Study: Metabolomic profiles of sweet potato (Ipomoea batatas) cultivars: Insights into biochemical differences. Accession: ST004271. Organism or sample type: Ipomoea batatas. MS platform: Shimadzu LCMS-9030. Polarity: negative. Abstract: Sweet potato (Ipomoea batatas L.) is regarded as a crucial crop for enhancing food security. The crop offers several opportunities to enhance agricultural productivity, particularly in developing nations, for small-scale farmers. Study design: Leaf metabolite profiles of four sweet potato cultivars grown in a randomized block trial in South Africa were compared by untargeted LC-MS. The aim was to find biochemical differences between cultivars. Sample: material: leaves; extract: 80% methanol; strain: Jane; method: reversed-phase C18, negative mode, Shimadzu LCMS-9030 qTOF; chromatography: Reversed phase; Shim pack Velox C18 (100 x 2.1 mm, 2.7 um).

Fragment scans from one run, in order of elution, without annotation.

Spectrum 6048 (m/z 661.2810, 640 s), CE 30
152.9924,54
171.0054,100
255.2335,84
433.2350,41

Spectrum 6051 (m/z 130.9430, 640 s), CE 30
100.9312,100

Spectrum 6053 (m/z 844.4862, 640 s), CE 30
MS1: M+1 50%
100.9328,83
130.9444,100

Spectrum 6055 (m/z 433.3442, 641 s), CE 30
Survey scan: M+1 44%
265.8192,35
433.3419,100

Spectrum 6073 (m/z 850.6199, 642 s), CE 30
424.0080,100

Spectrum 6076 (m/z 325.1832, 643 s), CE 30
183.0119,100
325.1844,62

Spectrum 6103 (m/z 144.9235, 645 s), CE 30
100.9333,100

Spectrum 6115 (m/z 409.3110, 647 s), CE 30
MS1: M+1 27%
335.2337,11
409.3106,100

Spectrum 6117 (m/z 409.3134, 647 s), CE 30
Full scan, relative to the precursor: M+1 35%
409.3141,100

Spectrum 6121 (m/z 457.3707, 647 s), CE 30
313.2573,46
367.3082,22
385.3153,100
457.3733,98

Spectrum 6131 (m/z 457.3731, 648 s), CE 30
313.2600,14
385.3159,100
457.3709,70

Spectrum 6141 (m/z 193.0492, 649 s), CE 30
102.9353,90
133.0296,100

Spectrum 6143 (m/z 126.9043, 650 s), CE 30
126.9025,100

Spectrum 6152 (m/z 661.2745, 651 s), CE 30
152.9954,100
171.0072,27
255.2356,71
426.1045,33

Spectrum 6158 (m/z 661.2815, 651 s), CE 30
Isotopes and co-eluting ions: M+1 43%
171.0062,100
198.6567,26
255.2336,46
560.2697,16

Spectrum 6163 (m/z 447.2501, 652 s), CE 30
279.2338,100

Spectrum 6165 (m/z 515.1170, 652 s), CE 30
191.0548,100

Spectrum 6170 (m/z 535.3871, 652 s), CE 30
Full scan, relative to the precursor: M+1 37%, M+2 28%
181.8230,100

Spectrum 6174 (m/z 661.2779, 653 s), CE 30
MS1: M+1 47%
152.9927,35
171.0066,79
255.2334,100

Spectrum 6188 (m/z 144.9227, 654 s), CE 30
100.9324,100

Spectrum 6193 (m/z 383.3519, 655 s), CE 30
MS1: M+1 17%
337.3465,100
383.3522,57

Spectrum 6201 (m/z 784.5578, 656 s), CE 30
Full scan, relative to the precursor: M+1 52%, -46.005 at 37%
738.5524,100

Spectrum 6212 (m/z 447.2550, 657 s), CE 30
279.2333,100

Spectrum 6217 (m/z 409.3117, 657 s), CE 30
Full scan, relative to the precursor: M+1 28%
226.0561,6
409.3102,100

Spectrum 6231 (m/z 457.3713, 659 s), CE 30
385.3149,100
457.3724,26

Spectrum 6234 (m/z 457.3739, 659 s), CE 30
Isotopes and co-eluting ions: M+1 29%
313.2536,13
346.9656,10
385.3138,100
457.3744,27

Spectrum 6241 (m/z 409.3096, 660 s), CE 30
409.3122,100

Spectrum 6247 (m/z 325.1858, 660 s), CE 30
183.0123,100
325.1831,88

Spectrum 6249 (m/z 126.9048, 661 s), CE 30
126.9040,100

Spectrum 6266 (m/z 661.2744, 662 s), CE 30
152.9943,100
255.2313,100

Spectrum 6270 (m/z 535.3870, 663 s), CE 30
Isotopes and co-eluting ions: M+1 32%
471.3684,100

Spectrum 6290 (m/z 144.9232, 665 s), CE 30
100.9329,100

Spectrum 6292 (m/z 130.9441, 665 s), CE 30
100.9323,100

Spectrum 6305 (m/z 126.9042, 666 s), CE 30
126.9035,100

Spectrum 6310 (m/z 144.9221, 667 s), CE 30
100.9329,100

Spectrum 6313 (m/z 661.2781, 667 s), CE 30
171.0083,85
255.2332,100
433.2357,52

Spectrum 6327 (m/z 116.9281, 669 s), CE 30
100.1709,68
100.9244,100

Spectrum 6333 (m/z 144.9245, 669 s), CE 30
100.9339,100

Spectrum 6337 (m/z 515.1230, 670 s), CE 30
173.0445,100

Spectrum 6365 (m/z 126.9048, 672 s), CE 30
126.9045,100
